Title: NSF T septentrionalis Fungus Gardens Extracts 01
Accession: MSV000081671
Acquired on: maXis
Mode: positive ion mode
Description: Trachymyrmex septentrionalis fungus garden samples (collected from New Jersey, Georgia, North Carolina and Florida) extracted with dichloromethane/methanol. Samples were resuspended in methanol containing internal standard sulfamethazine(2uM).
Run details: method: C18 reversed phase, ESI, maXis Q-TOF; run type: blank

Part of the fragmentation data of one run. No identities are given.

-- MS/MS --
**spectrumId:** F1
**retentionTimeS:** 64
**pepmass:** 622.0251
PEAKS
622.0283 : 100 / 539.9995 : 18 / 558.0132 : 13 / 346.9711 : 10 / 478.9579 : 9 / 515.5251 : 8 /
445.0851 : 7 / 458.9328 : 6 / 356.9569 : 6 / 425.8354 : 6 / 481.8145 : 6 / 457.9763 : 6 /
365.9387 : 6 / 542.0199 : 6 / 252.9938 : 5 / 256.9997 : 5 / 378.8603 : 5 / 433.1495 : 5 /
557.5897 : 5 / 323.9276 : 5 / 429.8693 : 5 / 412.4491 : 5 / 603.0236 : 5 / 542.9016 : 5 /
466.8629 : 4 / 402.8007 : 4 / 606.1573 : 4 / 353.9569 : 4

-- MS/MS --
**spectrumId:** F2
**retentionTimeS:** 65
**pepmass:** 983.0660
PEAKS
922.0106 : 100 / 923.0454 : 14 / 922.9980 : 12 / 207.1058 : 11 / 802.2845 : 9 / 538.6599 : 9 /
619.8438 : 8 / 593.7473 : 8 / 299.0561 : 7 / 948.7660 : 7 / 785.9440 : 7 / 434.4504 : 6 /
658.9304 : 6 / 602.9134 : 6 / 827.7085 : 5 / 687.8411 : 5 / 416.0429 : 5 / 944.0042 : 5 /
828.6302 : 5 / 838.6824 : 5 / 828.7952 : 4 / 751.0708 : 4 / 622.6773 : 4 / 702.9673 : 4 /
693.8496 : 3 / 844.9604 : 3 / 796.9002 : 3 / 535.9734 : 3

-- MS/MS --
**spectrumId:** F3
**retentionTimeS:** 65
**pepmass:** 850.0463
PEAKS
808.0035 : 100 / 371.1011 : 12 / 520.8783 : 11 / 808.9883 : 10 / 740.7863 : 10 / 662.7827 : 9 /
601.7850 : 8 / 603.7413 : 8 / 729.4773 : 8 / 556.7263 : 7 / 667.1629 : 7 / 638.7976 : 7 /
655.9961 : 7 / 553.1765 : 6 / 666.6545 : 6 / 610.7848 : 6 / 599.8549 : 6 / 808.0964 : 5 /
496.2723 : 5 / 626.1127 : 4 / 675.9827 : 4 / 509.9291 : 4 / 809.0405 : 3

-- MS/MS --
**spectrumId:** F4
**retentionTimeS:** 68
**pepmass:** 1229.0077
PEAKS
1229.0237 : 100 / 968.6796 : 10 / 756.7665 : 9 / 1055.4573 : 8 / 505.7299 : 8 / 1116.3905 : 7 /
729.7181 : 7 / 466.1441 : 7 / 944.9901 : 7 / 957.6268 : 6 / 1097.0110 : 6 / 758.7061 : 6 /
1065.6434 : 5 / 1099.0106 : 5 / 943.9915 : 4 / 1003.6591 : 4

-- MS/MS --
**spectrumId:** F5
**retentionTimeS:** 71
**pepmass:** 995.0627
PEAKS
922.0147 : 100 / 923.0050 : 18 / 628.9378 : 12 / 456.8728 : 12 / 924.1065 : 11 / 790.7950 : 11 /
670.9139 : 11 / 648.8616 : 9 / 826.9478 : 8 / 791.9087 : 7 / 754.8121 : 7 / 579.0302 : 7 /
771.0045 : 7 / 706.0595 : 6 / 785.8009 : 5

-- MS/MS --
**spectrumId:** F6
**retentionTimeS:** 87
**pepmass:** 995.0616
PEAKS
922.0110 : 100 / 923.0054 : 33 / 203.0585 : 25 / 922.0840 : 25 / 531.5199 : 18 / 840.7620 : 16 /
570.6622 : 13 / 778.7239 : 12 / 682.9384 : 12 / 197.1297 : 11 / 567.2768 : 10 / 695.9351 : 10 /
772.7669 : 7 / 924.0296 : 6 / 806.7060 : 5

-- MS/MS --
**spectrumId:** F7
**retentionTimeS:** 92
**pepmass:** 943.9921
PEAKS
943.9990 : 100 / 226.1212 : 13 / 273.0721 : 10 / 582.4510 : 7 / 765.3534 : 7 / 770.2771 : 7 /
267.1342 : 6 / 615.1985 : 6 / 691.7972 : 6 / 595.9417 : 5 / 546.9697 : 5 / 437.8967 : 5 /
756.8476 : 5 / 873.8123 : 5 / 415.8896 : 5 / 522.7626 : 4 / 654.8881 : 4 / 675.7161 : 4 /
785.0357 : 4 / 927.8608 : 4 / 812.8902 : 4 / 643.7420 : 3 / 849.8318 : 3 / 863.5033 : 3

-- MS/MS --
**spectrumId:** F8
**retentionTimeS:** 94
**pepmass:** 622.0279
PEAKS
622.0331 : 100 / 540.0054 : 36 / 558.0222 : 19 / 477.9934 : 14 / 227.9859 : 11 / 429.9861 : 10 /
457.1700 : 9 / 433.1167 : 9 / 471.1484 : 8 / 408.8790 : 8 / 474.7946 : 8 / 351.9647 : 7 /
486.7972 : 7 / 478.9813 : 7 / 523.9844 : 6 / 546.0414 : 6 / 283.0225 : 6 / 453.9216 : 6 /
541.0085 : 5 / 543.4545 : 5 / 582.8560 : 4 / 325.8469 : 4 / 436.0409 : 4 / 456.9457 : 3

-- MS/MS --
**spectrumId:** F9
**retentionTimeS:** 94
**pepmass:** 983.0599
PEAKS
922.0070 : 100 / 923.0132 : 30 / 924.0024 : 11 / 686.6740 : 7 / 795.1514 : 7 / 925.1241 : 6 /
618.7737 : 6 / 448.1006 : 6 / 588.0719 : 6 / 765.1023 : 6 / 726.7702 : 5 / 761.6191 : 5 /
676.0164 : 5 / 709.6684 : 5 / 726.1603 : 5 / 645.8063 : 5 / 245.0324 : 5 / 807.6810 : 5 /
601.6575 : 4 / 943.9750 : 4 / 681.8184 : 4 / 627.6514 : 4 / 980.0082 : 4 / 582.0068 : 4 /
918.9836 : 4 / 371.4430 : 4 / 706.5932 : 4 / 762.9171 : 3

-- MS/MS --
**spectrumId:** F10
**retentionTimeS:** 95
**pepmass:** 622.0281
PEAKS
622.0232 : 100 / 477.9881 : 18 / 540.0168 : 16 / 558.0117 : 9 / 396.0781 : 7 / 256.8562 : 7 /
415.9678 : 6 / 377.9809 : 6 / 451.9233 : 6 / 353.1756 : 5 / 372.8595 : 5 / 540.1266 : 5 /
396.7804 : 4 / 526.7714 : 4 / 475.9984 : 4 / 331.9485 : 4 / 358.9316 : 4 / 244.9148 : 4 /
455.9811 : 4 / 408.9434 : 4 / 312.0071 : 3 / 541.0024 : 3 / 351.8798 : 3 / 539.8876 : 3 /
429.8497 : 3 / 406.9454 : 3 / 518.8892 : 3 / 386.8259 : 3

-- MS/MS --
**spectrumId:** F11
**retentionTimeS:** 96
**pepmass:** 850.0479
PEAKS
807.9973 : 100 / 809.0131 : 18 / 250.9023 : 13 / 325.2037 : 9 / 691.8118 : 9 / 637.1555 : 9 /
688.7427 : 9 / 640.8515 : 8 / 486.9081 : 7 / 834.5052 : 7 / 609.8061 : 7 / 381.9051 : 6 /
696.6817 : 6 / 850.0571 : 6 / 690.1904 : 5

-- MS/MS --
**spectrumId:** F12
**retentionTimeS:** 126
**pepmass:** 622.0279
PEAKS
622.0311 : 100 / 540.0038 : 19 / 395.9637 : 13 / 296.9945 : 11 / 460.9980 : 11 / 462.7203 : 10 /
541.0302 : 8 / 500.9441 : 8 / 363.7588 : 8 / 425.0613 : 7 / 212.9219 : 7 / 474.8554 : 6 /
231.8982 : 6 / 267.9441 : 6 / 388.8682 : 6 / 245.0326 : 6 / 419.8676 : 6 / 558.0182 : 5 /
415.0272 : 5 / 416.9409 : 5 / 393.9641 : 5 / 317.0172 : 5 / 493.1366 : 5 / 295.0141 : 4 /
358.6991 : 4 / 466.8969 : 4 / 520.7671 : 4 / 497.0930 : 4

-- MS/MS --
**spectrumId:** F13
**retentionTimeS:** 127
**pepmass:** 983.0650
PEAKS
922.0132 : 100 / 923.0322 : 17 / 611.8685 : 11 / 711.2023 : 10 / 387.9182 : 10 / 979.9989 : 10 /
175.0323 : 9 / 562.8445 : 8 / 615.8451 : 8 / 769.5443 : 8 / 604.9373 : 7 / 740.9634 : 7 /
920.7903 : 7 / 943.9788 : 7 / 640.1104 : 6 / 922.5806 : 6 / 608.7252 : 6 / 629.7278 : 6 /
750.6182 : 6 / 522.6766 : 6 / 924.0105 : 5 / 833.7509 : 5 / 680.1415 : 4

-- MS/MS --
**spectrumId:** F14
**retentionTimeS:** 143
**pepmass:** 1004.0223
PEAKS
943.9913 : 100 / 944.9967 : 27 / 921.9835 : 21 / 647.3038 : 13 / 176.0628 : 13 / 710.5605 : 12 /
763.8417 : 12 / 595.3247 : 11 / 618.5499 : 11 / 675.8271 : 10 / 810.8757 : 10 / 834.1279 : 10 /
773.7924 : 9 / 728.7041 : 9 / 629.8927 : 8 / 697.9662 : 7 / 827.7364 : 7 / 748.1126 : 7 /
768.9568 : 7 / 850.6277 : 7 / 756.8205 : 7 / 830.9026 : 7 / 968.6660 : 7 / 924.9858 : 7 /
939.0949 : 7 / 719.1171 : 5 / 498.9413 : 5

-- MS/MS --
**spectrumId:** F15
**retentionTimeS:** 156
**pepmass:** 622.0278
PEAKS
622.0272 : 100 / 540.0033 : 19 / 541.0057 : 14 / 558.0193 : 14 / 414.4457 : 9 / 444.8945 : 9 /
391.9391 : 8 / 475.9926 : 7 / 369.2688 : 7 / 462.8180 : 7 / 397.9562 : 5 / 493.5530 : 5 /
506.8635 : 5 / 512.8663 : 5 / 302.9415 : 5 / 467.9445 : 5 / 540.8152 : 5 / 356.7976 : 4 /
531.2905 : 4 / 484.8941 : 4 / 477.9935 : 4 / 496.0072 : 4 / 452.9140 : 3 / 479.5392 : 3 /
457.9771 : 3 / 439.8138 : 3 / 499.8979 : 3 / 419.0401 : 3

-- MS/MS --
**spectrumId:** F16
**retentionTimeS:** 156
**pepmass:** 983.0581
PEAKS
922.0124 : 100 / 667.9929 : 19 / 742.9001 : 17 / 574.6710 : 16 / 923.0175 : 16 / 253.1051 : 13 /
625.8141 : 13 / 748.6346 : 13 / 356.0689 : 12 / 789.8088 : 12 / 746.7555 : 12 / 675.8770 : 12 /
691.8395 : 11 / 480.9513 : 10 / 468.2964 : 9 / 690.1686 : 9 / 694.6818 : 9 / 921.6768 : 8 /
924.0121 : 8 / 717.9031 : 8 / 726.6769 : 8 / 736.7411 : 8 / 630.5949 : 7 / 830.6008 : 7 /
851.7775 : 7 / 741.8961 : 6 / 919.0795 : 6 / 879.0558 : 5

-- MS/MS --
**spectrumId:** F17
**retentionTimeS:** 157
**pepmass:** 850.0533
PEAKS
808.0040 : 100 / 808.9937 : 15 / 491.0705 : 14 / 191.0289 : 14 / 326.9062 : 14 / 512.9702 : 12 /
349.9144 : 11 / 630.8295 : 11 / 650.8742 : 11 / 683.5478 : 11 / 411.0882 : 10 / 661.0521 : 10 /
729.1346 : 9 / 577.9577 : 8 / 718.7838 : 8 / 609.6425 : 8 / 486.0669 : 7 / 505.8643 : 7 /
652.6500 : 7 / 771.7574 : 7 / 739.7329 : 7 / 531.0162 : 7 / 608.1107 : 6 / 546.0378 : 6 /
704.8817 : 6 / 305.9725 : 6 / 810.2146 : 5 / 652.9593 : 4

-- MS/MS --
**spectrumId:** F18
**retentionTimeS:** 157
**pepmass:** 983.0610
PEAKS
922.0136 : 100 / 923.0173 : 24 / 943.9857 : 13 / 945.0203 : 10 / 670.9622 : 9 / 703.2379 : 8 /
731.8448 : 8 / 757.8640 : 8 / 599.1108 : 8 / 809.8350 : 8 / 501.9259 : 7 / 924.0444 : 6 /
362.2664 : 6 / 556.0164 : 6 / 823.9713 : 6 / 767.6198 : 5 / 843.9287 : 5 / 551.2332 : 4 /
578.9017 : 4

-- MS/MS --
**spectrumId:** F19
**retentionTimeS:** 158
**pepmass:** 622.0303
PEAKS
622.0304 : 100 / 539.9946 : 15 / 410.9401 : 13 / 315.8251 : 12 / 247.9306 : 11 / 397.4516 : 11 /
317.9306 : 10 / 478.0319 : 10 / 461.9122 : 10 / 406.9852 : 10 / 354.9320 : 9 / 354.7848 : 9 /
468.8729 : 9 / 475.9942 : 9 / 356.8844 : 9 / 564.0280 : 9 / 386.8976 : 8 / 404.9508 : 8 /
393.9789 : 8 / 414.1997 : 6 / 459.8349 : 6 / 552.2151 : 5 / 452.8212 : 5

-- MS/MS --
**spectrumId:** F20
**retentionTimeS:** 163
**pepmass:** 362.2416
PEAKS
362.2375 : 100 / 343.1929 : 15 / 269.9322 : 15 / 260.9321 : 12 / 233.9796 : 12 / 242.9229 : 9

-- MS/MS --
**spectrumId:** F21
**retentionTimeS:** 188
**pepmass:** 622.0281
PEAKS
622.0294 : 100 / 540.0024 : 16 / 331.9527 : 10 / 258.0126 : 8 / 560.7704 : 7 / 455.9794 : 7 /
351.0769 : 7 / 475.9861 : 6 / 393.9795 : 6 / 486.5172 : 6 / 558.0347 : 6 / 235.1126 : 6 /
322.0123 : 6 / 457.0414 : 6 / 330.9696 : 6 / 589.3390 : 5 / 219.0847 : 5 / 478.0095 : 5 /
233.0228 : 5 / 524.8667 : 5 / 462.9584 : 5 / 518.8778 : 5 / 607.1707 : 4 / 404.9763 : 4 /
524.7027 : 4 / 312.8513 : 4 / 321.2124 : 4 / 356.9143 : 4

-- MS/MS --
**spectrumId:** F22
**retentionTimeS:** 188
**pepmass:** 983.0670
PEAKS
922.0103 : 100 / 923.0042 : 41 / 663.0192 : 15 / 594.6138 : 13 / 742.9738 : 13 / 403.8348 : 13 /
466.9378 : 11 / 774.7476 : 9 / 450.9494 : 9 / 784.7471 : 9 / 542.7419 : 8 / 712.2790 : 8 /
762.5856 : 8 / 912.9466 : 8 / 562.6991 : 8 / 610.7120 : 7 / 658.1923 : 7 / 943.9760 : 7 /
604.2462 : 7 / 645.3702 : 7 / 649.8420 : 6 / 959.7480 : 6 / 773.9864 : 6 / 239.0970 : 5 /
859.3671 : 5 / 929.6324 : 5 / 744.5182 : 4

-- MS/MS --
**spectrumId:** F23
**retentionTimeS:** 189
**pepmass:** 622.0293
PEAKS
622.0283 : 100 / 540.0140 : 16 / 558.0165 : 11 / 538.9802 : 9 / 415.8062 : 8 / 486.4962 : 7 /
341.9952 : 7 / 349.9627 : 7 / 403.2745 : 7 / 475.9888 : 7 / 416.9451 : 6 / 226.9355 : 6 /
507.1465 : 6 / 246.9594 : 5 / 396.0186 : 5 / 492.8311 : 5 / 559.0002 : 5 / 474.8047 : 5 /
392.0833 : 5 / 457.8734 : 5 / 221.0659 : 5 / 440.9729 : 5 / 409.8354 : 5 / 336.7549 : 5 /
466.0360 : 5 / 517.0234 : 5 / 357.9147 : 5 / 274.9316 : 5

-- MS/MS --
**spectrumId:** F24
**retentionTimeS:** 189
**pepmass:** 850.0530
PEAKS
807.9974 : 100 / 659.1130 : 14 / 645.8195 : 14 / 368.9377 : 13 / 809.0179 : 13 / 364.9769 : 12 /
745.8956 : 12 / 267.1703 : 11 / 678.7239 : 11 / 568.9155 : 10 / 406.9071 : 10 / 508.7580 : 10 /
809.9882 : 10 / 807.7747 : 10 / 474.7616 : 10 / 420.0211 : 10 / 466.2282 : 10 / 721.9013 : 9 /
179.0811 : 9 / 650.3901 : 9 / 660.9147 : 8 / 706.8188 : 8 / 791.5714 : 8 / 492.8101 : 8 /
627.0229 : 8 / 811.0055 : 8 / 590.7339 : 8 / 475.8413 : 8

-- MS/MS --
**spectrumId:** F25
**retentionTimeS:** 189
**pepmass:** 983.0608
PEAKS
922.0161 : 100 / 550.7955 : 15 / 980.0462 : 14 / 923.0099 : 13 / 191.9997 : 12 / 769.1307 : 11 /
922.1122 : 11 / 925.0024 : 11 / 709.9523 : 10 / 271.1178 : 10 / 610.9295 : 10 / 806.6723 : 9 /
922.2476 : 9 / 812.7570 : 8 / 727.6437 : 8 / 786.8701 : 8 / 734.6285 : 8 / 643.7227 : 8 /
572.7794 : 7 / 679.7523 : 7 / 923.0851 : 7 / 660.0247 : 7 / 676.7925 : 6 / 703.7479 : 6 /
965.7585 : 6 / 921.8438 : 6 / 923.9961 : 5 / 944.0250 : 5

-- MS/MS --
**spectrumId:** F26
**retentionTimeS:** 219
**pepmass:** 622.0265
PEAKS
622.0292 : 100 / 371.3972 : 15 / 477.9777 : 12 / 558.0104 : 10 / 374.9042 : 10 / 286.9600 : 10 /
447.1796 : 10 / 274.9612 : 10 / 395.9628 : 9 / 458.0453 : 9 / 338.9576 : 9 / 294.8539 : 9 /
403.0450 : 9 / 443.9694 : 8 / 372.8064 : 8 / 455.7378 : 8 / 405.9591 : 7 / 419.0050 : 7 /
576.7292 : 7 / 311.9473 : 7 / 475.9891 : 7 / 393.9662 : 6 / 440.7896 : 6 / 482.8389 : 6 /
471.9082 : 6 / 415.9742 : 6 / 457.9994 : 5 / 290.0058 : 5

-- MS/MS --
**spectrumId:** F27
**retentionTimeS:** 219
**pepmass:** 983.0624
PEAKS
922.0086 : 100 / 923.0035 : 20 / 265.0598 : 14 / 297.2028 : 14 / 426.9431 : 13 / 859.4311 : 10 /
604.9765 : 9 / 569.2275 : 9 / 864.9155 : 9 / 805.0744 : 8 / 856.6851 : 8 / 541.9642 : 7 /
837.5999 : 7 / 754.7267 : 7 / 789.8040 : 7 / 764.8714 : 7 / 615.9792 : 7 / 758.0723 : 6 /
885.0868 : 6 / 710.7119 : 6 / 603.8762 : 6 / 611.1161 : 6 / 805.6028 : 6 / 785.7363 : 5 /
946.2817 : 5 / 730.7218 : 5 / 922.1430 : 4 / 883.1033 : 4

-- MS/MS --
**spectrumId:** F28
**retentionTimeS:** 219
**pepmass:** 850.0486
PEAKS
808.0021 : 100 / 524.0084 : 22 / 372.1472 : 16 / 640.9560 : 16 / 491.9156 : 15 / 626.9811 : 15 /
698.9204 : 15 / 650.9249 : 14 / 661.8619 : 13 / 808.9985 : 13 / 554.8753 : 12 / 700.0293 : 12 /
795.1745 : 11 / 660.3245 : 11 / 583.7097 : 10 / 728.1906 : 10 / 808.0872 : 10 / 810.0235 : 10 /
351.8819 : 10 / 531.2695 : 10 / 646.9114 : 10 / 660.8805 : 10 / 652.8904 : 10 / 749.2619 : 9 /
590.9124 : 9 / 659.2025 : 8 / 649.6831 : 8 / 611.9335 : 7

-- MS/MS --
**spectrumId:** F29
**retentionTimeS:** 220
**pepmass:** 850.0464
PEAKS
808.0002 : 100 / 675.9837 : 14 / 809.0045 : 11 / 209.1072 : 11 / 786.1948 : 10 / 321.9702 : 10 /
662.9302 : 9 / 502.8480 : 9 / 649.0815 : 9 / 369.2169 : 9 / 676.7358 : 8 / 178.9976 : 8 /
464.7952 : 8 / 511.8661 : 7 / 351.2845 : 7 / 836.4637 : 7 / 607.8729 : 7 / 832.8279 : 7 /
489.0193 : 7 / 540.7735 : 7 / 516.8658 : 6 / 541.9023 : 6 / 611.9563 : 6 / 792.8338 : 6 /
496.9808 : 6 / 570.9694 : 6 / 578.9213 : 6 / 623.0215 : 6

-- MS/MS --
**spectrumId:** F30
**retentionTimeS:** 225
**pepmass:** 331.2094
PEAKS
331.2097 : 100 / 224.9279 : 15 / 209.0037 : 13 / 257.8895 : 12 / 216.9988 : 11 / 239.9177 : 11 /
295.1897 : 11 / 246.8539 : 11 / 314.2036 : 10 / 210.1785 : 10 / 329.1158 : 9 / 194.8593 : 8 /
312.9056 : 4

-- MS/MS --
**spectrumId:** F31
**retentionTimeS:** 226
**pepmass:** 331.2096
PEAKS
331.2106 : 100 / 295.1973 : 18 / 179.0347 : 13 / 215.1412 : 11 / 295.0420 : 11 / 303.1571 : 10 /
283.1156 : 10 / 329.1949 : 9 / 274.9602 : 8 / 293.1733 : 8 / 289.1895 : 6 / 297.2194 : 6 /
313.2029 : 6

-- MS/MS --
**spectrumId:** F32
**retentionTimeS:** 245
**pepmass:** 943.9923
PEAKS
943.9797 : 100 / 364.9296 : 19 / 686.3219 : 16 / 553.9237 : 16 / 445.8179 : 14 / 741.8409 : 14 /
682.8716 : 13 / 575.9921 : 13 / 406.8300 : 13 / 370.8731 : 12 / 748.8773 : 12 / 689.6823 : 12 /
751.8379 : 12 / 868.8786 : 12 / 508.7580 : 12 / 405.1883 : 11 / 365.0199 : 11 / 543.0884 : 11 /
604.5751 : 10 / 552.0358 : 10 / 768.9634 : 10 / 675.6526 : 10 / 654.8643 : 9 / 737.0074 : 9 /
742.3068 : 9 / 738.4158 : 8 / 776.8565 : 8 / 726.4691 : 8

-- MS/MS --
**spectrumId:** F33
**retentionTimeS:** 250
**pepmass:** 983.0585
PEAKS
922.0125 : 100 / 923.0258 : 37 / 670.8998 : 15 / 440.9383 : 13 / 297.2101 : 12 / 664.7039 : 12 /
675.9818 : 12 / 612.6519 : 12 / 798.8031 : 11 / 596.7820 : 11 / 452.0408 : 11 / 682.7673 : 11 /
646.9805 : 10 / 787.9318 : 10 / 808.2076 : 10 / 669.9088 : 10 / 637.9822 : 9 / 194.8773 : 9 /
759.8356 : 9 / 434.0800 : 8 / 628.7063 : 8 / 892.7981 : 8 / 500.7397 : 8 / 922.1294 : 8 /
548.9048 : 8 / 566.7400 : 8 / 760.9343 : 8 / 424.1017 : 8

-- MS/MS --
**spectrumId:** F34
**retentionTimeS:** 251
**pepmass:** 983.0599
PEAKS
922.0106 : 100 / 923.0242 : 23 / 944.0067 : 19 / 583.3085 : 18 / 740.7083 : 18 / 606.8262 : 17 /
864.7759 : 15 / 274.9437 : 14 / 958.5176 : 13 / 743.9466 : 12 / 708.6537 : 12 / 722.8516 : 12 /
786.7943 : 12 / 818.2247 : 10 / 669.7114 : 10 / 622.7321 : 10 / 930.9902 : 10 / 547.0643 : 10 /
767.9300 : 10 / 628.6158 : 10 / 672.8739 : 9 / 831.3094 : 9 / 630.8086 : 9 / 496.7279 : 8 /
777.9921 : 8 / 866.9485 : 8 / 580.9461 : 8 / 741.9775 : 8

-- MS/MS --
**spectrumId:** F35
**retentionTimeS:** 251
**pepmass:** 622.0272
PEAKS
622.0245 : 100 / 426.0543 : 21 / 558.0222 : 20 / 540.0188 : 19 / 349.9925 : 18 / 333.9647 : 17 /
285.9518 : 15 / 382.4656 : 15 / 465.9549 : 15 / 432.8368 : 14 / 453.9415 : 14 / 454.9604 : 14 /
478.0054 : 13 / 250.8846 : 13 / 405.0924 : 13 / 325.0264 : 12 / 251.0028 : 12 / 320.1890 : 12 /
437.1404 : 12 / 335.0040 : 12 / 447.8439 : 11 / 605.2634 : 11 / 478.9935 : 11 / 476.8106 : 10 /
475.9900 : 10 / 496.7932 : 9 / 580.6421 : 9 / 351.9700 : 9

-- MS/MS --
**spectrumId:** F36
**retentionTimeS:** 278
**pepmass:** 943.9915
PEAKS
943.9913 : 100 / 514.8115 : 14 / 620.0663 : 11 / 735.5438 : 11 / 609.6934 : 11 / 705.8408 : 11 /
531.2490 : 10 / 541.2104 : 10 / 610.8528 : 10 / 715.6382 : 10 / 696.9122 : 10 / 798.7702 : 10 /
725.2228 : 10 / 762.4131 : 9 / 830.9850 : 9 / 508.0324 : 9 / 582.9786 : 8 / 677.9376 : 8 /
727.0004 : 8 / 733.9747 : 8 / 614.7855 : 7 / 678.9935 : 7 / 544.8317 : 7 / 609.0621 : 7 /
706.5746 : 7 / 725.9055 : 7 / 678.6651 : 6 / 774.2371 : 6

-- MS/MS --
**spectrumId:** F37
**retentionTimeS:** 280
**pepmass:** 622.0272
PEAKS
622.0299 : 100 / 540.0058 : 29 / 563.0959 : 19 / 230.8562 : 18 / 338.7321 : 17 / 580.8413 : 17 /
569.1833 : 16 / 298.9542 : 16 / 545.1548 : 15 / 266.9260 : 14 / 456.9686 : 14 / 319.0080 : 13 /
479.0012 : 13 / 418.1333 : 12 / 228.9643 : 11 / 375.8900 : 11 / 475.9902 : 11 / 415.9681 : 11 /
455.8969 : 11 / 473.7968 : 11 / 504.1536 : 11 / 436.9104 : 10 / 449.4792 : 10 / 586.0909 : 10 /
438.9233 : 10 / 602.0309 : 10 / 380.9043 : 10 / 393.9682 : 10

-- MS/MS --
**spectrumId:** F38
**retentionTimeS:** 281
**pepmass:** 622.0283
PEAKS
622.0231 : 100 / 345.1556 : 16 / 539.9957 : 15 / 428.0162 : 13 / 502.7881 : 12 / 550.8564 : 12 /
247.0867 : 12 / 178.9006 : 12 / 211.9444 : 12 / 482.9271 : 12 / 410.7616 : 11 / 365.0319 : 11 /
495.0040 : 11 / 248.0529 : 10 / 406.9390 : 10 / 558.0304 : 10 / 413.9752 : 9 / 353.0797 : 9 /
437.7930 : 9 / 340.9173 : 9 / 433.2121 : 9 / 491.1321 : 9 / 298.0295 : 9 / 233.1536 : 8 /
329.9992 : 8 / 353.0163 : 8 / 455.9884 : 8 / 355.0934 : 8

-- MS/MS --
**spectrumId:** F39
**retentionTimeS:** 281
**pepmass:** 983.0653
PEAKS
922.0120 : 100 / 923.0271 : 40 / 682.0983 : 27 / 787.5563 : 23 / 691.8677 : 17 / 559.8283 : 17 /
649.0432 : 16 / 760.5706 : 15 / 418.8395 : 14 / 676.8201 : 14 / 901.9756 : 14 / 297.1493 : 12 /
504.8126 : 12 / 650.8934 : 12 / 694.7686 : 12 / 544.9089 : 12 / 563.9205 : 12 / 734.9651 : 12 /
508.8306 : 11 / 606.7618 : 11 / 236.1569 : 11 / 359.0236 : 11 / 634.7236 : 11 / 386.1214 : 11 /
568.8391 : 10 / 689.9846 : 10 / 807.9691 : 10 / 830.6278 : 10

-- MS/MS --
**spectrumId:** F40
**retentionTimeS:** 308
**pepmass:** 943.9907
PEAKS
943.9972 : 100 / 223.1045 : 18 / 671.9305 : 17 / 217.0004 : 15 / 385.8581 : 15 / 640.9221 : 14 /
277.1854 : 12 / 677.1846 : 11 / 741.5081 : 11 / 841.7062 : 10 / 723.7231 : 10 / 711.6656 : 10 /
226.9959 : 10 / 848.1158 : 9 / 594.0928 : 9 / 711.9785 : 9 / 599.2364 : 8 / 438.3025 : 8 /
694.8733 : 8 / 733.8547 : 8 / 854.7845 : 8 / 779.1405 : 8 / 761.9081 : 7 / 628.6878 : 7 /
802.9218 : 7 / 656.8945 : 7 / 712.6165 : 6 / 869.9242 : 6

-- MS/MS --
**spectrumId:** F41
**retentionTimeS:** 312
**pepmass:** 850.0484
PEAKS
808.0015 : 100 / 809.0257 : 22 / 621.0458 : 15 / 752.7303 : 12 / 538.8310 : 11 / 256.1365 : 11 /
613.1163 : 10 / 458.9539 : 10 / 550.9632 : 10 / 630.9880 : 10 / 570.6801 : 10 / 706.5937 : 10 /
754.4047 : 10 / 324.9156 : 10 / 667.1400 : 9 / 675.9783 : 9 / 367.2863 : 9 / 592.6085 : 8 /
834.9843 : 8 / 810.0406 : 8 / 637.0706 : 8 / 635.8201 : 7 / 608.8070 : 7 / 780.1758 : 7 /
562.8521 : 7 / 626.7090 : 7 / 643.1752 : 7 / 676.8848 : 6

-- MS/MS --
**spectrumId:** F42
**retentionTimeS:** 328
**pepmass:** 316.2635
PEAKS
218.1887 : 100 / 316.2607 : 52 / 219.1969 : 29 / 196.9418 : 21 / 268.1090 : 14 / 203.0708 : 13 /
256.2585 : 9 / 314.2580 : 9 / 275.1572 : 8 / 246.2111 : 7 / 274.7012 : 5 / 262.8929 : 5 /
274.9795 : 5

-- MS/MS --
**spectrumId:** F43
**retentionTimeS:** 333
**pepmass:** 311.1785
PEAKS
268.0979 : 100 / 286.1088 : 18 / 212.1090 : 11 / 212.1405 : 6 / 257.9174 : 6 / 235.0831 : 5 /
218.8673 : 5

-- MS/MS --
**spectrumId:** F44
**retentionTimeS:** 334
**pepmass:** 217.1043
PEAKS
185.1194 : 100 / 200.9961 : 51 / 212.1024 : 43 / 200.4123 : 23

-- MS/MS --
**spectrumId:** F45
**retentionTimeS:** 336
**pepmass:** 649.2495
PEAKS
336.1215 : 100 / 337.1402 : 12 / 337.1182 : 10 / 537.9464 : 9 / 571.1774 : 9 / 539.8360 : 7 /
293.1388 : 7 / 332.1887 : 7 / 594.9178 : 6 / 417.0980 : 6 / 526.9830 : 6 / 392.8903 : 6 /
539.2062 : 6 / 544.9959 : 6 / 587.8870 : 6 / 426.0887 : 5 / 402.8471 : 5 / 446.9822 : 5 /
588.9942 : 5 / 336.8546 : 5 / 550.6452 : 5 / 436.9987 : 5 / 579.0807 : 5 / 353.2025 : 4 /
438.0538 : 4 / 410.6969 : 4 / 491.8092 : 4 / 448.8848 : 4

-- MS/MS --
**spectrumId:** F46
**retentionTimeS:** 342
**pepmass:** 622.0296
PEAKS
622.0238 : 100 / 540.0063 : 28 / 466.0401 : 17 / 473.0473 : 14 / 351.9724 : 13 / 292.9181 : 13 /
442.4788 : 12 / 558.9873 : 12 / 376.8487 : 12 / 310.0201 : 11 / 323.0524 : 11 / 413.2725 : 11 /
585.1477 : 11 / 541.0132 : 10 / 295.2227 : 10 / 480.0418 : 9 / 351.0036 : 9 / 390.3083 : 9 /
332.0651 : 9 / 323.1403 : 9 / 496.0257 : 9 / 265.1000 : 8 / 430.8846 : 8 / 571.0366 : 8 /
223.0654 : 8 / 269.9321 : 8 / 603.9327 : 8 / 515.1065 : 8

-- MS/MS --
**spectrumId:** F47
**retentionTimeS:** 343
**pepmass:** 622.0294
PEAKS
622.0289 : 100 / 450.9514 : 12 / 503.3402 : 12 / 536.8316 : 11 / 247.8822 : 11 / 503.1603 : 11 /
236.0531 : 10 / 208.8602 : 10 / 400.3641 : 10 / 377.0459 : 10 / 387.0269 : 9 / 415.9794 : 9 /
468.9916 : 9 / 563.2153 : 9 / 462.8244 : 9 / 291.9765 : 9 / 422.0416 : 8 / 308.8068 : 7 /
352.9374 : 7 / 620.3345 : 7 / 502.9484 : 7 / 275.1775 : 7 / 289.9619 : 7 / 226.9357 : 7 /
270.8221 : 6 / 393.2976 : 6 / 544.9572 : 6 / 539.9957 : 6

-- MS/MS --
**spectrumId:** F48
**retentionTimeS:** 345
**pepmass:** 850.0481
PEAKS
807.9999 : 100 / 809.0132 : 37 / 230.8456 : 18 / 496.0424 : 18 / 756.0569 : 17 / 349.0077 : 16 /
354.8876 : 14 / 201.0117 : 13 / 688.1896 : 13 / 718.6874 : 13 / 656.6230 : 12 / 406.7279 : 12 /
474.7603 : 11 / 238.8449 : 11 / 646.1747 : 11 / 353.9780 : 11 / 613.7021 : 10 / 377.9540 : 10 /
819.0271 : 10 / 765.0133 : 10 / 564.6708 : 10 / 502.0464 : 9 / 665.0134 : 8 / 620.8085 : 8 /
655.9008 : 8 / 729.0286 : 8 / 358.0626 : 7 / 717.1655 : 7

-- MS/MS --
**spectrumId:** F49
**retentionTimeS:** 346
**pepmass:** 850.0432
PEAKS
807.9943 : 100 / 769.0435 : 21 / 603.5658 : 18 / 622.9310 : 16 / 661.7175 : 15 / 727.7422 : 15 /
417.0437 : 15 / 811.9355 : 15 / 561.3378 : 15 / 808.9947 : 15 / 614.7252 : 14 / 655.1462 : 14 /
599.5095 : 14 / 434.1657 : 13 / 636.9269 : 13 / 757.0157 : 13 / 473.9126 : 12 / 442.8077 : 12 /
688.4127 : 12 / 845.8575 : 12 / 723.8907 : 12 / 668.8912 : 12 / 750.9599 : 12 / 683.0376 : 11 /
703.9276 : 11 / 790.1830 : 11 / 304.7783 : 11 / 706.7642 : 11

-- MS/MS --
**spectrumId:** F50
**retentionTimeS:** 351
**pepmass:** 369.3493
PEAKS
268.2652 : 100 / 189.1553 : 21 / 229.1993 : 17 / 216.1204 : 15 / 194.0715 : 15 / 275.0102 : 15 /
257.0276 : 15 / 314.9274 : 15 / 266.8632 : 15 / 229.0405 : 15 / 270.2718 : 14 / 202.1087 : 14 /
200.9749 : 14 / 302.8905 : 13 / 326.9460 : 12 / 290.9224 : 7

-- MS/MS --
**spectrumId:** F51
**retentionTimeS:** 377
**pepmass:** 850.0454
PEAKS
808.0065 : 100 / 433.0731 : 24 / 661.7053 : 19 / 803.0467 : 19 / 739.8288 : 17 / 549.0270 : 17 /
503.0648 : 17 / 679.6907 : 16 / 829.0438 : 16 / 685.0824 : 16 / 819.6066 : 16 / 818.9805 : 15 /
808.9822 : 15 / 296.1711 : 14 / 747.7917 : 14 / 675.9427 : 14 / 562.6134 : 13 / 464.8034 : 13 /
630.8385 : 13 / 714.8951 : 13 / 364.8260 : 12 / 477.2883 : 12 / 667.9024 : 12 / 809.0430 : 11 /
377.0163 : 11 / 401.2186 : 11 / 381.2409 : 11 / 801.0574 : 11
